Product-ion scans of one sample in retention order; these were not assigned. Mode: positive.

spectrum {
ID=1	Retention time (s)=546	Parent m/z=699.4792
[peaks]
115.0771	2
117.0913	5
157.1059	2
157.1219	2
175.1336	4
184.0747	4
186.1252	2
233.1754	1
244.1669	1
255.1532	1
313.1984	1
331.2090	2
337.1035	1
371.2413	1
387.2366	1
389.2531	5
429.2831	1
445.2776	1
447.2944	5
448.2985	1
503.3267	1
505.3354	3
506.3396	2
561.3542	1
563.3777	4
564.3787	1
619.4022	1
621.4265	3
622.4248	1
677.4471	1
679.4641	2
680.4617	1
697.4803	1
699.4808	100
}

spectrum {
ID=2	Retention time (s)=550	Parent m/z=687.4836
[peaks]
87.0464	7
97.0652	10
108.0858	6
115.0759	71
117.0911	22
157.1234	14
173.1179	6
175.1350	17
185.1181	13
186.1261	6
233.1784	5
255.1589	8
289.2000	9
311.1907	12
329.1943	5
337.1069	9
365.1360	5
369.2237	9
387.2361	27
445.2790	18
446.2783	6
447.2955	8
503.3164	12
505.3381	12
543.3481	6
561.3667	13
563.3703	6
617.3915	6
619.4048	9
677.4360	8
679.4697	5
684.4558	100
684.8862	8
684.9582	71
685.4575	50
685.9595	11
}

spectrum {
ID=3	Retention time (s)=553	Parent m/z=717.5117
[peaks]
81.0328	17
87.0464	15
99.0807	20
108.0864	13
115.0765	24
117.0920	100
157.1050	16
157.1225	31
175.1339	76
186.1254	18
233.1761	49
291.2178	13
313.2006	20
331.2124	23
337.1090	14
371.2426	17
380.2466	19
389.2550	59
409.2670	19
429.2862	13
438.2891	24
438.7924	17
447.2940	69
448.2946	19
467.3069	17
496.3345	20
505.3359	70
506.3443	19
525.3492	18
554.3735	14
563.3792	55
564.3862	13
621.4182	52
622.4312	13
679.4608	37
680.4643	20
}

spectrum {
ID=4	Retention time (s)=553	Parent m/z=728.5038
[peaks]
81.0321	1
99.0810	2
117.0922	4
157.1046	3
175.1335	4
184.0731	2
186.1244	2
215.1463	1
233.1745	2
255.1587	1
313.1994	1
331.2120	1
337.1061	1
371.2410	1
389.2521	3
429.2794	1
447.2939	4
448.2993	1
505.3361	3
506.3412	1
563.3766	3
564.3837	1
621.4177	2
622.4293	1
679.4584	2
724.9727	3
725.5020	19
725.8366	20
726.1678	15
726.5057	8
726.8339	2
728.5020	100
}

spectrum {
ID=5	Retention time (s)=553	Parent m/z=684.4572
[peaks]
87.0453	6
99.0815	1
115.0758	2
117.0918	3
175.1349	2
200.1234	2
267.0169	1
295.0100	3
313.0244	1
337.1073	5
338.1126	4
339.1139	3
341.1952	2
365.1368	6
366.1407	8
367.1450	8
368.1476	1
387.2380	1
389.2555	2
417.2490	2
447.2981	1
475.2764	1
505.3326	3
533.3270	1
563.3766	4
621.4211	3
632.9278	2
661.4542	4
661.9576	2
662.4577	2
679.4725	2
680.4674	1
680.9422	5
681.4527	5
681.9448	2
684.4575	100
}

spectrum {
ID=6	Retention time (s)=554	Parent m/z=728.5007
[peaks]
99.0820	1
117.0916	4
157.1050	1
157.1217	1
175.1334	3
184.0749	1
186.1254	2
215.1447	1
233.1758	2
255.1561	1
291.2184	1
313.2008	1
331.2125	2
371.2394	1
389.2520	4
390.2565	1
447.2927	5
448.2962	1
503.3207	1
505.3352	3
506.3420	1
545.3649	1
563.3758	3
564.3840	1
621.4238	3
622.4282	1
679.4661	2
680.4669	1
724.9775	1
725.4997	12
725.8348	14
726.1708	9
726.5034	6
726.8414	2
728.5009	100
}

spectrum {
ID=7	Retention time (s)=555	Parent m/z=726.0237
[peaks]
87.0442	15
99.0807	33
115.0757	28
117.0917	98
157.1039	44
157.1207	29
175.1350	76
186.1253	52
215.1471	23
233.1762	53
291.2188	18
313.1998	32
331.2108	35
371.2426	32
389.2521	88
409.2686	19
429.2848	15
438.2923	20
445.2824	17
447.2942	100
448.3034	20
467.3115	30
496.3338	22
505.3392	77
506.3407	26
525.3533	16
563.3774	70
564.3909	25
621.4218	63
622.4263	17
679.4606	56
680.4633	20
723.3991	28
724.4034	19
724.4680	29
}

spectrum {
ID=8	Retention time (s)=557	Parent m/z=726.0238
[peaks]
99.0815	24
108.0869	17
115.0758	38
117.0915	97
157.1037	46
175.1339	73
186.1256	56
215.1455	23
233.1756	40
313.2000	38
331.2121	36
337.1069	65
338.1122	21
371.2420	17
389.2516	94
390.2589	16
409.2675	19
438.2913	27
445.2771	19
447.2946	100
448.2954	30
467.3109	28
467.8080	17
496.3296	23
503.3188	18
505.3365	93
506.3369	27
563.3781	78
564.3837	18
621.4186	65
679.4637	66
680.4688	16
724.4648	17
}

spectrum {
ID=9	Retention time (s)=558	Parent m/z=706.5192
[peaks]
87.0452	15
99.0818	13
108.0861	20
115.0765	12
117.0922	29
137.1073	8
157.1233	12
166.1300	5
175.1348	22
184.0736	19
233.1749	11
337.1062	5
365.1372	100
366.1412	18
}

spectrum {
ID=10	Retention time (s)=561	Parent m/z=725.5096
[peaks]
87.0459	5
115.0758	16
117.0911	16
157.1028	5
157.1232	8
175.1329	13
186.1248	8
233.1771	6
244.1668	4
313.1953	4
331.2094	6
337.1098	6
371.2409	8
380.2519	6
387.2388	4
389.2529	11
409.2711	8
409.7700	8
438.2862	8
447.2939	15
448.2991	4
467.3143	11
467.8126	4
496.3302	10
503.3185	6
505.3356	13
525.3526	7
554.3735	5
563.3798	12
564.3831	4
611.2698	4
621.4208	13
667.3363	8
679.4615	11
723.3942	42
725.5005	100
}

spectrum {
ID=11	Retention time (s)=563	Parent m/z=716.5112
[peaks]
115.0760	12
117.0917	15
157.1039	5
157.1232	6
175.1343	12
186.1257	5
233.1766	7
313.1997	5
337.1060	4
380.2509	7
389.2522	9
409.2672	7
409.7720	5
438.2939	12
438.7914	5
447.2937	10
467.3129	8
467.8131	5
496.3307	7
505.3359	8
525.3579	5
554.3721	5
563.3809	7
621.4232	9
679.4631	7
713.4785	100
713.9791	76
714.4810	43
714.9823	13
}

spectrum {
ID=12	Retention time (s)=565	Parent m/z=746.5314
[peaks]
81.0322	14
87.0445	13
99.0815	22
108.0858	12
115.0753	22
117.0919	100
118.0936	10
157.1048	23
157.1237	23
175.1345	70
184.0750	32
186.1258	21
215.1475	9
233.1754	35
255.1597	9
313.2008	15
331.2144	21
337.1065	9
371.2431	14
389.2534	44
390.2564	12
429.2845	9
447.2938	67
448.3009	14
505.3367	54
506.3414	15
561.3600	12
563.3796	48
564.3806	17
621.4202	43
622.4258	15
677.4514	11
679.4620	34
680.4673	15
737.5062	21
738.5118	10
}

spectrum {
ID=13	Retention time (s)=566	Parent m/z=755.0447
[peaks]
99.0809	15
115.0753	28
117.0917	100
157.1073	32
157.1221	30
175.1337	67
184.0735	77
186.1240	48
215.1473	20
233.1769	43
244.1662	10
291.2197	16
302.2075	13
313.2005	21
331.2119	31
365.1383	10
371.2456	15
389.2545	64
390.2585	13
447.2939	77
448.2976	20
487.3265	12
503.3230	10
505.3367	77
506.3376	18
561.3727	12
563.3787	72
564.3798	19
621.4174	61
622.4222	16
679.4633	47
680.4688	21
737.5035	49
738.5119	19
753.5039	10
}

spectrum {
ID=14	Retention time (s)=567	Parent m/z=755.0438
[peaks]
87.0450	12
99.0811	27
115.0762	23
117.0918	100
157.1042	37
157.1223	43
175.1342	90
176.1375	13
184.0745	33
186.1250	51
215.1490	15
233.1776	52
244.1667	19
273.1869	13
291.2174	16
313.1999	33
331.2109	38
371.2427	13
389.2518	76
390.2572	18
429.2793	14
447.2942	92
448.2948	23
503.3196	15
505.3398	94
506.3408	30
561.3620	12
563.3784	84
564.3828	27
621.4210	66
622.4211	30
677.4500	12
679.4598	58
680.4644	26
737.5043	37
738.5033	20
}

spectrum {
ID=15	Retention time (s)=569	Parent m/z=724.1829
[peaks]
99.0809	29
115.0759	41
117.0916	100
157.1039	38
157.1219	37
175.1320	45
186.1251	52
233.1754	40
313.2009	35
331.2145	29
337.1081	23
351.2243	23
380.2434	42
380.7473	28
389.2520	43
409.2697	50
409.7705	35
438.2909	74
438.7917	60
447.2949	88
467.3102	81
467.8131	31
496.3331	58
496.8384	29
505.3360	65
525.3497	48
554.3766	38
554.8777	33
563.3793	61
583.3857	29
612.4152	26
621.4225	79
679.4672	81
680.4629	33
720.9866	30
721.4883	31
}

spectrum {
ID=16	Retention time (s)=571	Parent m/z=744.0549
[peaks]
81.0327	14
87.0446	17
97.0663	13
99.0811	24
108.0875	15
115.0769	92
117.0910	100
157.1051	34
157.1238	40
175.1340	84
184.0751	20
186.1243	18
233.1768	46
291.2210	15
311.1853	18
313.2004	32
329.1962	14
331.2118	26
371.2426	25
387.2389	29
389.2525	56
445.2788	38
447.2949	93
448.2989	14
503.3212	23
505.3353	63
506.3378	20
561.3655	20
563.3786	66
619.4062	19
621.4220	52
622.4218	17
677.4464	19
679.4627	51
737.5012	48
742.4976	59
}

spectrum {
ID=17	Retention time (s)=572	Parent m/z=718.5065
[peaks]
81.0328	24
99.0813	38
115.0764	33
117.0920	100
137.1077	27
157.1234	44
175.1338	74
186.1252	49
215.1464	28
233.1765	38
313.1998	28
351.2252	30
371.2419	36
380.2493	56
389.2521	78
409.2687	80
409.7731	31
438.2905	93
438.7879	37
447.2956	95
448.2975	26
467.3096	88
467.8115	49
496.3327	59
496.8325	36
505.3375	89
506.3407	27
525.3546	54
525.8542	46
554.3751	32
563.3788	64
583.3981	39
621.4202	59
622.4246	27
679.4606	70
680.4644	27
}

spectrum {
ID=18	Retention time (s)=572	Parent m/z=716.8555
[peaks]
99.0814	25
108.0855	20
115.0771	22
117.0922	100
137.1079	20
157.1068	27
157.1205	33
175.1332	57
186.1262	42
233.1757	48
313.1990	31
331.2113	20
342.2259	23
351.2298	24
380.2503	49
389.2534	49
409.2671	84
409.7715	26
438.2895	86
438.7926	28
447.2946	84
448.3000	20
467.3116	82
467.8114	42
496.3345	63
496.8365	46
505.3396	64
525.3543	37
525.8545	28
554.3746	25
563.3747	43
583.3943	22
612.4182	20
621.4249	49
679.4617	54
713.4864	21
}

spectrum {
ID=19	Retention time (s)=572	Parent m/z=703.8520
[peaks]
87.0450	6
99.0815	9
108.0855	8
115.0756	11
117.0919	28
157.1238	9
175.1344	17
184.0733	23
233.1778	8
291.2156	4
365.1374	100
366.1416	13
}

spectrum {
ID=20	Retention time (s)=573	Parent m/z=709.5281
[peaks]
87.0455	5
108.0876	16
115.0753	8
117.0923	17
137.1074	8
157.1230	10
166.1281	5
175.1333	15
233.1760	8
365.1371	100
366.1402	22
447.2926	7
505.3348	5
563.3769	5
621.4192	5
679.4621	5
}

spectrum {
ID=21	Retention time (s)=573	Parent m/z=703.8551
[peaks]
87.0456	8
99.0817	9
108.0863	5
115.0758	11
117.0913	27
157.1227	9
175.1339	18
184.0749	13
233.1767	6
337.1078	5
365.1377	100
366.1409	15
}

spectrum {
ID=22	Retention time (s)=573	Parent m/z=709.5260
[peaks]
87.0443	6
99.0813	6
108.0861	16
115.0753	8
117.0913	13
137.1075	11
157.1223	7
166.1286	6
175.1343	13
233.1749	7
337.1107	5
365.1368	100
366.1404	20
389.2533	4
447.2927	4
505.3373	4
563.3828	4
621.4185	4
679.4581	5
707.4976	4
}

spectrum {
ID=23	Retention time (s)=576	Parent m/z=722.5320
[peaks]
87.0448	32
99.0802	26
117.0920	73
157.1045	33
157.1183	25
175.1348	56
186.1241	38
215.1471	26
233.1770	37
273.1901	27
313.1989	34
351.2283	38
371.2433	27
380.2483	58
380.7493	27
389.2533	73
409.2698	56
409.7704	45
438.2904	100
438.7932	59
447.2924	99
448.2965	27
467.3111	78
467.8137	39
496.3330	91
496.8376	38
505.3370	76
525.3522	78
525.8535	39
554.3766	41
554.8767	26
563.3791	62
621.4190	52
679.4600	68
680.4628	29
720.4847	39
}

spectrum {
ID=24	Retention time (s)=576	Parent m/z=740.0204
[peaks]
87.0447	100
99.0819	55
115.0759	38
117.0926	69
157.1044	25
157.1208	37
175.1342	73
184.0741	43
186.1251	28
200.1200	64
203.1307	47
206.1395	27
229.1413	34
233.1740	37
244.1643	24
313.2000	29
319.2127	26
337.1013	53
365.1409	44
387.2456	22
389.2556	37
417.2510	37
438.2918	23
445.2751	25
447.2957	39
475.2906	45
495.3274	22
505.3327	57
533.3195	27
563.3782	56
621.4252	57
649.4142	30
679.4615	73
719.4943	45
737.5080	87
738.4983	31
}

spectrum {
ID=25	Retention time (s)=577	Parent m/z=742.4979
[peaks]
87.0441	4
99.0806	2
115.0764	3
117.0908	5
157.1245	2
175.1339	3
184.0719	5
186.1239	1
197.1163	1
200.1201	1
203.1281	2
229.1446	1
233.0781	1
233.1788	2
313.1993	1
337.1021	3
365.1418	1
387.2351	1
389.2548	2
417.2517	2
447.2957	4
475.2970	2
505.3351	2
563.3791	5
621.4210	4
622.4280	2
679.4617	4
680.4700	1
707.4614	2
719.4954	3
719.9964	2
725.4924	2
725.8370	2
737.5033	3
738.5128	1
742.4991	100
}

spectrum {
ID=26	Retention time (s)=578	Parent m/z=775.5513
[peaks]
81.0325	9
87.0460	9
99.0816	20
108.0870	14
115.0763	23
117.0916	100
157.1041	24
157.1236	29
166.1284	9
175.1340	88
184.0744	9
186.1264	29
215.1586	10
233.1754	36
291.2174	14
313.2006	20
331.2089	20
371.2390	12
389.2533	58
390.2546	11
445.2800	12
447.2938	60
448.2978	17
503.3215	13
505.3374	67
506.3388	16
561.3632	11
563.3783	50
564.3819	16
619.4066	9
621.4206	45
622.4282	15
679.4612	41
680.4644	14
737.5082	35
738.5058	11
}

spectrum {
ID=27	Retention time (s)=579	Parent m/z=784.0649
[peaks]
99.0811	28
108.0854	15
115.0770	28
117.0919	88
137.1079	13
157.1043	34
157.1220	31
175.1341	92
184.0741	100
186.1256	48
215.1476	25
233.1760	55
244.1689	19
273.1868	17
291.2208	17
313.1979	26
331.2110	29
371.2432	20
389.2520	61
390.2545	17
429.2801	15
445.2777	13
447.2955	83
448.2993	17
503.3220	16
505.3363	77
506.3405	23
563.3774	85
564.3779	22
621.4224	68
622.4250	22
679.4609	59
680.4623	23
725.8317	14
737.5029	45
738.5077	17
}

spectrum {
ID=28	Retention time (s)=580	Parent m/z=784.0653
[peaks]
87.0455	17
99.0818	28
108.0867	22
115.0764	31
117.0917	100
157.1049	40
157.1229	45
175.1340	88
184.0742	64
186.1247	49
215.1454	27
233.1764	49
244.1682	18
291.2170	19
313.1984	22
331.2101	21
371.2426	18
389.2516	63
390.2560	19
429.2831	13
445.2788	15
447.2938	84
448.2955	21
503.3193	13
505.3361	86
506.3423	27
561.3625	16
563.3773	76
564.3799	24
619.4008	12
621.4203	67
622.4229	22
679.4634	62
680.4647	29
737.5042	42
738.5091	17
}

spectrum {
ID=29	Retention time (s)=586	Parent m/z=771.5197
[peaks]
81.0322	2
87.0446	5
99.0812	3
115.0759	6
117.0903	4
157.1222	6
175.1324	5
184.0737	2
200.1246	2
203.1270	2
215.1626	2
233.1762	2
319.2133	1
331.2099	1
337.1058	2
341.1963	2
387.2374	1
389.2510	2
445.2719	2
447.2960	4
448.3003	1
475.2897	5
505.3336	3
563.3778	4
621.4174	4
622.4177	2
649.4142	1
679.4602	4
680.4624	1
707.4558	1
725.5076	1
737.4996	5
748.5195	2
768.8545	2
769.1898	2
771.5193	100
}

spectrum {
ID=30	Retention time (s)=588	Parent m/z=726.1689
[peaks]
115.0752	5
117.0909	10
157.1048	6
157.1220	4
175.1338	7
186.1246	5
233.1770	5
313.1971	4
342.2231	4
351.2266	4
371.2404	4
380.2492	8
380.7472	4
389.2504	9
409.2688	10
409.7720	4
438.2908	13
438.7889	6
447.2943	9
467.3103	18
467.8119	6
468.3180	3
496.3341	10
496.8338	4
505.3363	10
525.3524	9
525.8534	5
554.3767	5
554.8762	4
563.3785	7
583.3983	3
621.4169	8
622.4239	4
679.4642	11
680.4658	4
726.1696	100
}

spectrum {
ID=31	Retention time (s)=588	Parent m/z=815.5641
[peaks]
99.0822	2
115.0741	1
117.0913	5
157.1051	3
157.1229	3
175.1330	4
184.0738	2
186.1251	5
215.1468	2
233.1755	3
273.1891	1
291.2159	1
302.2132	1
313.1969	1
331.2095	2
337.1040	1
371.2443	2
389.2518	6
390.2543	1
445.2742	1
447.2942	6
448.3006	2
505.3352	5
506.3375	2
561.3639	1
563.3772	6
564.3835	2
621.4211	5
679.4619	4
680.4694	2
735.4882	1
737.5032	4
738.5068	2
795.5450	3
796.5547	1
815.5645	100
}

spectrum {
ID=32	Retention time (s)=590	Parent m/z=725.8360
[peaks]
99.0810	3
117.0918	5
157.1036	4
157.1233	4
175.1341	8
186.1242	2
215.1469	2
233.1773	3
313.1988	2
342.2207	3
351.2274	4
371.2415	3
380.2460	6
389.2509	6
409.2697	8
409.7711	3
438.2888	10
438.7932	6
447.2947	10
467.3118	10
467.8147	3
496.3337	7
496.8349	3
505.3358	7
525.3567	6
525.8607	2
554.3719	4
554.8753	4
563.3762	7
564.3835	2
583.3945	3
621.4172	8
622.4256	3
679.4657	8
680.4679	3
725.8347	100
}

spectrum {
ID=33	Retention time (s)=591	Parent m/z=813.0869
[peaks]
99.0801	27
108.0875	20
115.0764	39
117.0918	99
157.1048	45
157.1233	34
175.1336	89
186.1253	57
206.1398	18
215.1464	25
233.1750	50
244.1667	24
291.2187	16
313.2000	25
331.2105	31
337.1080	23
371.2415	18
389.2522	70
390.2533	17
447.2948	94
448.2978	26
503.3160	16
505.3363	100
506.3405	27
561.3624	21
563.3779	91
564.3806	27
619.4053	15
621.4204	90
622.4235	37
679.4597	70
680.4649	37
737.5043	58
738.5077	28
795.5435	47
796.5549	15
}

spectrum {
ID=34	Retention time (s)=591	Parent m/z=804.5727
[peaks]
87.0448	16
99.0813	25
108.0867	20
115.0764	33
117.0919	89
157.1048	34
157.1224	47
175.1341	78
186.1250	28
233.1747	48
291.2174	16
313.2006	22
331.2112	29
371.2423	18
389.2514	75
390.2552	15
429.2817	18
438.2911	17
445.2786	14
447.2950	80
448.2984	23
503.3221	15
505.3375	78
506.3398	20
561.3616	17
563.3771	64
564.3812	24
621.4194	56
622.4218	19
679.4616	61
680.4641	21
737.5056	56
738.5092	16
795.5455	41
796.5502	15
802.8908	100
}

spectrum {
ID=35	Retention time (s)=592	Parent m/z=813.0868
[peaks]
87.0454	13
99.0812	35
115.0763	34
117.0918	88
157.1047	39
157.1239	40
175.1344	83
186.1255	61
215.1463	24
233.1753	54
244.1678	23
273.1881	15
291.2187	15
313.2003	21
331.2106	27
371.2413	16
387.2361	17
389.2520	81
390.2560	13
447.2932	100
448.2974	22
503.3226	14
505.3369	97
506.3418	31
561.3675	17
563.3778	83
564.3817	30
619.4048	12
621.4194	78
622.4220	27
679.4617	81
680.4655	28
737.5014	66
738.5095	28
795.5478	41
796.5478	19
}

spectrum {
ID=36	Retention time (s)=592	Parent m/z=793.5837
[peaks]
79.0662	10
87.0447	37
99.0813	32
101.0976	14
108.0866	65
115.0762	44
117.0917	98
137.1079	36
157.1238	49
158.1268	8
159.1394	13
166.1300	21
175.1336	100
186.1258	8
215.1637	11
233.1758	49
291.2186	15
337.1043	8
367.2709	11
380.2470	8
389.2527	9
409.2692	12
425.3148	10
438.2922	19
447.2940	15
467.3074	14
496.3301	8
496.8299	8
505.3329	11
525.3542	13
525.8570	8
554.3743	10
563.3785	12
621.4200	8
679.4583	8
737.5096	8
}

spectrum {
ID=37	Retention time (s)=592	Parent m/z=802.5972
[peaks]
87.0451	14
99.0817	20
108.0869	13
115.0760	44
117.0916	100
157.1053	29
157.1227	37
175.1339	73
186.1250	24
233.1758	38
291.2177	16
313.1999	20
331.2111	25
371.2430	16
389.2530	58
438.2893	15
445.2794	17
447.2938	77
448.2990	21
467.3097	14
496.3295	14
503.3184	16
505.3375	69
506.3391	20
561.3618	17
563.3782	63
564.3828	20
619.4043	15
621.4196	60
622.4235	24
679.4615	51
680.4684	17
737.5032	44
738.5062	16
795.5479	36
796.5508	17
}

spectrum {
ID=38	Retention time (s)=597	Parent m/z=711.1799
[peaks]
81.0324	5
87.0434	11
99.0815	17
108.0875	36
115.0769	26
117.0922	46
137.1077	28
157.1218	25
158.1257	4
159.1397	6
166.1290	19
175.1335	34
186.1254	9
195.1487	10
215.1647	5
233.1755	18
291.2196	7
313.2010	8
337.1037	10
365.1377	100
366.1390	97
367.1465	18
389.2525	14
445.2795	4
447.2962	22
448.3010	5
487.3191	4
505.3356	21
506.3421	6
563.3747	12
564.3962	5
621.4262	14
679.4665	9
707.5021	6
708.4933	6
709.4764	7
}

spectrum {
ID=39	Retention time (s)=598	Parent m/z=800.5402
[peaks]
87.0460	8
99.0819	8
115.0758	11
117.0921	20
157.1069	4
157.1232	9
175.1334	16
186.1261	9
233.1748	10
313.1992	4
331.2107	5
371.2465	4
380.2495	4
389.2551	13
409.2688	7
417.2452	4
438.2912	8
447.2934	14
467.3098	6
467.8130	7
496.3318	7
496.8372	6
505.3383	14
525.3544	7
525.8567	5
554.3738	7
563.3787	11
612.9261	4
621.4171	12
622.4171	4
679.4606	13
737.5036	12
738.5045	5
795.5466	11
796.5453	5
800.5414	100
}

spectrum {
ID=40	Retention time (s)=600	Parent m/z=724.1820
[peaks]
87.0447	23
99.0818	49
108.0866	25
115.0765	33
117.0924	100
157.1213	49
175.1342	95
233.1763	43
313.1991	25
331.2108	35
351.2221	24
380.2467	39
380.7492	26
389.2526	66
409.2672	50
409.7684	29
429.2823	22
438.2897	93
438.7948	42
447.2928	81
448.2947	25
467.3144	34
467.8122	31
496.3350	58
496.8366	37
505.3364	67
525.3539	46
525.8557	31
554.3710	39
554.8723	38
563.3809	55
583.3870	28
621.4221	66
622.4202	22
679.4587	70
720.4925	23
}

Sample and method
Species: Homo sapiens
Instrument: maXis
Preparation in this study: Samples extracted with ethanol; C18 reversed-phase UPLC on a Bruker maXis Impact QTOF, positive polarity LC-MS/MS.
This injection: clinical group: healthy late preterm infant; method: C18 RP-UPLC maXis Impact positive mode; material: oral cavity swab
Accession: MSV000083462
